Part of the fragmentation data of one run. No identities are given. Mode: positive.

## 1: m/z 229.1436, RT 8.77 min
[57.0706, 152]
[71.0134, 70]
[71.0861, 118]
[95.0860, 25]
[99.0080, 999]
[117.0182, 251]
[229.1407, 647]

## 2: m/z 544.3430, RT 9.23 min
[86.0969, 24]
[131.0481, 29]
[255.0644, 95]
[270.0752, 48]
[338.1378, 22]
[340.1537, 999]

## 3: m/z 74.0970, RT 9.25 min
[56.0502, 123]
[57.0342, 17]
[57.0706, 20]
[74.0969, 999]

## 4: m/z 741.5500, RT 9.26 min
[59.0497, 24]
[67.0550, 14]
[86.0974, 20]
[93.0705, 16]
[95.0859, 32]
[109.1015, 16]
[154.0831, 20]
[233.1598, 16]
[279.1687, 89]
[294.8248, 14]
[390.4645, 14]
[392.2528, 30]
[402.2973, 195]
[469.3746, 134]
[481.8042, 17]
[485.3735, 69]
[487.3862, 20]
[515.3813, 630]
[582.4608, 29]
[598.4579, 94]
[628.4644, 246]
[741.5491, 999]

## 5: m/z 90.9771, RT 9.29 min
[51.4437, 127]
[58.4504, 132]
[65.0391, 226]
[69.7985, 999]
[69.8026, 295]
[80.6231, 119]

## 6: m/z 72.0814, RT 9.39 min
[53.0393, 17]
[55.0185, 21]
[55.0550, 464]
[56.0501, 20]
[57.0580, 136]
[72.0813, 999]

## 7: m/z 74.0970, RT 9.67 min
[56.0502, 312]
[57.0342, 22]
[57.0705, 22]
[58.0659, 9]
[74.0970, 999]

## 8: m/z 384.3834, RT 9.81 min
[55.0550, 328]
[57.0706, 417]
[67.0547, 80]
[69.0704, 542]
[71.0860, 165]
[79.0547, 55]
[81.0702, 295]
[83.0858, 368]
[85.1016, 70]
[93.0703, 62]
[95.0859, 220]
[97.0654, 46]
[97.1015, 242]
[107.0863, 65]
[109.1013, 95]
[111.1171, 78]
[114.0918, 43]
[121.0648, 61]
[312.1733, 49]
[349.3419, 56]
[366.3732, 212]
[384.3800, 999]

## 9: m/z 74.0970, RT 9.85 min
[56.0502, 419]
[57.0342, 25]
[57.0705, 14]
[74.0969, 999]

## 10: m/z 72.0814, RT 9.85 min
[53.0393, 15]
[54.0345, 11]
[55.0186, 25]
[55.0549, 287]
[56.0501, 15]
[57.0580, 102]
[70.0659, 10]
[72.0813, 999]

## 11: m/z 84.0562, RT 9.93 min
[56.0502, 557]
[57.0475, 126]
[57.0535, 999]
[67.0297, 25]
[67.0547, 38]
[84.0563, 524]

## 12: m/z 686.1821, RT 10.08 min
[59.0499, 61]
[73.0473, 318]
[91.0577, 617]
[114.0734, 239]
[149.0449, 44]
[167.0551, 70]
[207.0322, 22]
[223.0630, 416]
[225.0424, 999]
[227.0214, 188]
[266.9985, 194]
[268.9778, 130]
[281.0510, 148]
[283.0297, 231]
[285.0089, 372]
[297.0825, 156]
[299.0608, 784]
[355.0690, 897]
[359.0266, 91]
[371.1004, 242]
[373.0793, 78]
[429.0881, 194]

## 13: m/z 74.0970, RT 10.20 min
[56.0502, 545]
[57.0342, 41]
[57.0706, 23]
[58.0659, 15]
[74.0969, 999]

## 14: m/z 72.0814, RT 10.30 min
[53.0393, 14]
[54.0346, 16]
[55.0185, 42]
[55.0549, 311]
[56.0502, 22]
[57.0580, 113]
[70.0657, 11]
[72.0813, 999]

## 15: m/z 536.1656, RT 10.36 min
[73.0473, 179]
[91.0577, 343]
[114.0736, 83]
[149.0446, 151]
[167.0554, 352]
[190.0714, 44]
[225.0431, 85]
[239.0948, 84]
[266.9986, 99]
[281.0498, 137]
[283.0302, 172]
[299.0610, 999]
[322.0771, 40]
[344.9761, 165]
[359.0298, 63]
[367.9917, 32]
[415.0365, 159]
[503.1080, 98]

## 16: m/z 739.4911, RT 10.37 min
[57.0704, 35]
[59.0497, 51]
[69.0704, 27]
[81.0701, 26]
[107.0857, 24]
[121.1012, 34]
[188.1445, 29]
[190.1577, 36]
[216.1381, 52]
[234.1487, 37]
[244.1328, 54]
[262.1413, 37]
[264.1581, 49]
[308.1489, 441]
[311.1249, 47]
[326.1587, 58]
[351.1764, 42]
[446.1925, 30]
[447.3629, 26]
[463.3031, 309]
[575.4272, 999]
[693.0027, 26]

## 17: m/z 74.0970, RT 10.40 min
[56.0502, 517]
[57.0341, 34]
[57.0705, 20]
[58.0658, 21]
[59.0736, 19]
[74.0969, 999]

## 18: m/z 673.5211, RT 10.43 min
[57.0706, 51]
[96.0560, 62]
[177.0882, 999]
[179.1041, 73]
[193.1197, 549]
[209.1508, 54]
[265.1763, 182]
[337.2340, 331]
[425.3226, 92]
[497.3805, 144]
[673.5113, 109]

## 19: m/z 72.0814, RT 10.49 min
[53.0393, 13]
[54.0346, 15]
[55.0186, 63]
[55.0549, 268]
[56.0502, 20]
[57.0580, 101]
[70.0657, 18]
[72.0813, 999]

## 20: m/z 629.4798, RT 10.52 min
[57.0705, 352]
[170.0353, 144]
[174.0306, 40]
[184.0520, 40]
[226.0984, 66]
[230.0950, 21]
[250.0621, 677]
[282.1613, 24]
[306.1247, 556]
[362.1874, 541]
[418.2491, 883]
[474.3125, 999]
[530.3755, 604]
[586.4376, 980]

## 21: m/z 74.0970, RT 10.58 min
[56.0502, 463]
[57.0342, 29]
[57.0705, 21]
[58.0659, 15]
[59.0737, 12]
[74.0969, 999]

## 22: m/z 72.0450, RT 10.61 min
[53.0393, 47]
[54.0346, 28]
[55.0186, 161]
[55.0549, 999]
[56.0502, 64]
[57.0580, 368]
[70.0657, 50]
[72.0449, 396]

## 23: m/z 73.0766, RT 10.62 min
[56.0502, 684]
[70.2601, 49]
[73.0765, 999]

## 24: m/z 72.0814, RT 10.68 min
[53.0393, 12]
[54.0346, 7]
[55.0186, 57]
[55.0549, 287]
[56.0502, 24]
[57.0580, 115]
[70.0658, 14]
[72.0813, 999]

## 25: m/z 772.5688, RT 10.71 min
[59.0498, 85]
[83.0109, 23]
[151.0730, 34]
[179.1050, 26]
[207.1346, 82]
[221.0804, 33]
[223.0927, 35]
[235.1532, 20]
[249.0753, 46]
[267.0860, 87]
[279.1566, 113]
[285.0967, 52]
[293.1718, 33]
[335.2184, 519]
[349.2338, 45]
[391.2808, 531]
[407.2368, 46]
[463.3000, 49]
[519.3666, 192]
[575.4252, 38]
[577.4495, 27]
[772.5670, 999]

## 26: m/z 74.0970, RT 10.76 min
[56.0502, 429]
[57.0342, 40]
[57.0454, 12]
[57.0534, 15]
[57.0705, 24]
[58.0658, 11]
[59.0736, 10]
[74.0969, 999]

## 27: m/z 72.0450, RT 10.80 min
[53.0392, 43]
[54.0345, 39]
[55.0185, 178]
[55.0549, 999]
[56.0502, 72]
[57.0580, 384]
[70.0657, 37]
[72.0449, 449]

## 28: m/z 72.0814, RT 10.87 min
[53.0393, 11]
[54.0345, 12]
[55.0186, 59]
[55.0549, 311]
[56.0502, 21]
[57.0580, 124]
[70.0656, 14]
[72.0813, 999]

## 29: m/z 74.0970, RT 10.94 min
[56.0501, 347]
[57.0342, 26]
[57.0705, 18]
[58.0658, 12]
[59.0736, 10]
[74.0969, 999]

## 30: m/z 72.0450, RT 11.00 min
[53.0393, 43]
[54.0345, 38]
[55.0186, 238]
[55.0549, 999]
[56.0502, 74]
[57.0580, 358]
[70.0657, 45]
[72.0449, 510]

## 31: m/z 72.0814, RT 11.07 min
[53.0393, 13]
[54.0344, 11]
[55.0185, 74]
[55.0549, 320]
[56.0502, 25]
[57.0580, 107]
[70.0657, 16]
[72.0813, 999]

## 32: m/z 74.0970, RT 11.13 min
[56.0502, 431]
[57.0342, 25]
[57.0706, 18]
[58.0658, 20]
[59.0736, 12]
[74.0969, 999]

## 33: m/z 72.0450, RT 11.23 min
[53.0393, 36]
[54.0345, 28]
[55.0185, 221]
[55.0549, 999]
[56.0502, 78]
[57.0580, 409]
[70.0656, 41]
[72.0449, 464]

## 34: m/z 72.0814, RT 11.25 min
[53.0393, 14]
[54.0345, 9]
[55.0185, 74]
[55.0549, 327]
[56.0502, 23]
[57.0580, 126]
[70.0656, 12]
[72.0813, 999]

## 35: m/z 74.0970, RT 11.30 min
[56.0502, 380]
[57.0341, 24]
[57.0706, 16]
[58.0658, 14]
[59.0736, 11]
[74.0969, 999]

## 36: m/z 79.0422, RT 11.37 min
[52.0189, 999]
[63.9983, 28]
[66.0344, 26]
[79.0422, 203]

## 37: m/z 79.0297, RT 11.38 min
[52.0189, 999]
[63.9984, 24]
[66.0345, 30]
[70.5375, 27]
[79.0296, 134]

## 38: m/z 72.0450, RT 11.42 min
[53.0393, 45]
[54.0345, 29]
[55.0185, 206]
[55.0549, 999]
[56.0502, 82]
[57.0580, 368]
[70.0656, 48]
[72.0449, 426]

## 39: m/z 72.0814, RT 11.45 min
[53.0393, 14]
[54.0346, 7]
[55.0186, 76]
[55.0549, 311]
[56.0502, 24]
[57.0580, 114]
[70.0656, 12]
[72.0813, 999]

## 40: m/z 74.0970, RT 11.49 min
[56.0502, 289]
[57.0342, 21]
[57.0706, 15]
[58.0658, 17]
[59.0736, 8]
[74.0969, 999]

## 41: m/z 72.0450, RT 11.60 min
[53.0393, 45]
[54.0346, 30]
[55.0186, 205]
[55.0550, 999]
[56.0502, 71]
[57.0580, 403]
[70.0657, 34]
[72.0449, 408]

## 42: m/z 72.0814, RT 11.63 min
[53.0394, 11]
[54.0345, 9]
[55.0185, 81]
[55.0549, 310]
[56.0502, 22]
[57.0580, 117]
[70.0657, 16]
[72.0813, 999]

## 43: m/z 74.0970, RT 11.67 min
[56.0502, 393]
[57.0342, 27]
[57.0705, 12]
[58.0658, 11]
[59.0736, 9]
[74.0969, 999]

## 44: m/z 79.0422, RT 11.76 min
[52.0189, 999]
[63.9984, 35]
[66.0345, 26]
[79.0422, 141]

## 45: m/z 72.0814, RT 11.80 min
[53.0393, 12]
[54.0345, 6]
[55.0186, 72]
[55.0549, 314]
[56.0502, 23]
[57.0580, 115]
[70.0657, 15]
[72.0813, 999]

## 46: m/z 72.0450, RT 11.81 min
[53.0392, 35]
[54.0346, 26]
[55.0186, 270]
[55.0549, 999]
[56.0502, 82]
[57.0580, 424]
[70.0657, 42]
[72.0449, 529]

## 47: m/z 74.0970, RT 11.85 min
[56.0502, 330]
[57.0343, 28]
[57.0706, 12]
[58.0660, 13]
[70.9366, 7]
[74.0970, 999]

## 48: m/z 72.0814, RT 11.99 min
[53.0393, 14]
[54.0346, 8]
[55.0186, 37]
[55.0549, 286]
[56.0502, 20]
[57.0580, 112]
[70.0656, 15]
[72.0813, 999]

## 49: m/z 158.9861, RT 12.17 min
[55.9351, 54]
[76.9285, 54]
[76.9334, 327]
[82.0142, 51]
[84.9601, 999]
[86.9930, 61]
[94.9438, 102]
[100.0246, 129]
[102.9705, 161]
[105.0035, 54]
[110.0088, 106]
[117.9596, 608]
[120.9809, 38]
[125.9862, 122]
[128.0192, 543]
[129.0201, 50]
[135.9701, 127]
[136.0080, 81]
[143.9966, 69]
[146.0297, 62]
[151.0350, 212]
[158.9859, 144]

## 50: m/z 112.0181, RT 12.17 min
[71.0758, 38]
[79.9971, 29]
[88.0045, 85]
[89.0023, 999]
[98.0075, 627]
[100.0116, 27]
[107.0125, 25]
[112.0180, 92]

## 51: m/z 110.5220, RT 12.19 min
[72.9376, 75]
[77.9992, 148]
[87.0044, 999]
[88.0045, 173]
[90.9480, 38]
[96.0096, 102]
[97.0098, 93]
[99.0137, 47]

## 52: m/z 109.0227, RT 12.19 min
[70.9423, 52]
[71.9406, 24]
[74.9982, 33]
[77.0015, 141]
[86.0068, 999]
[88.9526, 30]
[95.0119, 122]
[98.0136, 72]
[109.0226, 49]

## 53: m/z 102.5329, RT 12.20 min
[56.9655, 999]
[70.0132, 131]
[79.0184, 410]
[88.0235, 177]

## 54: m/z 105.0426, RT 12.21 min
[53.9123, 30]
[60.9583, 999]
[63.9294, 38]
[71.0785, 31]
[79.0550, 38]
[81.0149, 143]
[90.0203, 58]
[93.0245, 45]
[95.0495, 62]
[103.0542, 45]
[105.0452, 151]

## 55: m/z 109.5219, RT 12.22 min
[72.9375, 47]
[77.9992, 138]
[86.0065, 30]
[87.0044, 999]
[90.9479, 25]
[96.0096, 137]

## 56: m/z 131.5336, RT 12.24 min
[60.9871, 48]
[78.9974, 52]
[80.9933, 74]
[86.0968, 307]
[88.0045, 47]
[97.0081, 88]
[99.0035, 470]
[104.0090, 31]
[120.0239, 28]
[122.0192, 999]

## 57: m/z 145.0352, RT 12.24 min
[62.9297, 395]
[78.9975, 21]
[97.0079, 21]
[103.9558, 147]
[121.9662, 999]
[122.0193, 301]
[145.0352, 45]

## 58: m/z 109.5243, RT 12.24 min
[72.9375, 45]
[77.9992, 130]
[86.0067, 36]
[87.0044, 999]
[90.9479, 25]
[96.0096, 100]

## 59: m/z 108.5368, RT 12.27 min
[70.9424, 34]
[77.0015, 129]
[86.0068, 999]
[88.9527, 29]
[95.0120, 119]

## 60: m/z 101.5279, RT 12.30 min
[56.9654, 999]
[70.0131, 210]
[79.0183, 516]
[88.0235, 124]

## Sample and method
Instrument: Q Exactive Plus
Material: backyard soil
Extract: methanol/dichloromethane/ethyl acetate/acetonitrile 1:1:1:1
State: CA
Setting: city: Ladera Ranch
Method: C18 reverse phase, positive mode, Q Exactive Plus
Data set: Universtiy of Oklahoma USA soils 2019
Repository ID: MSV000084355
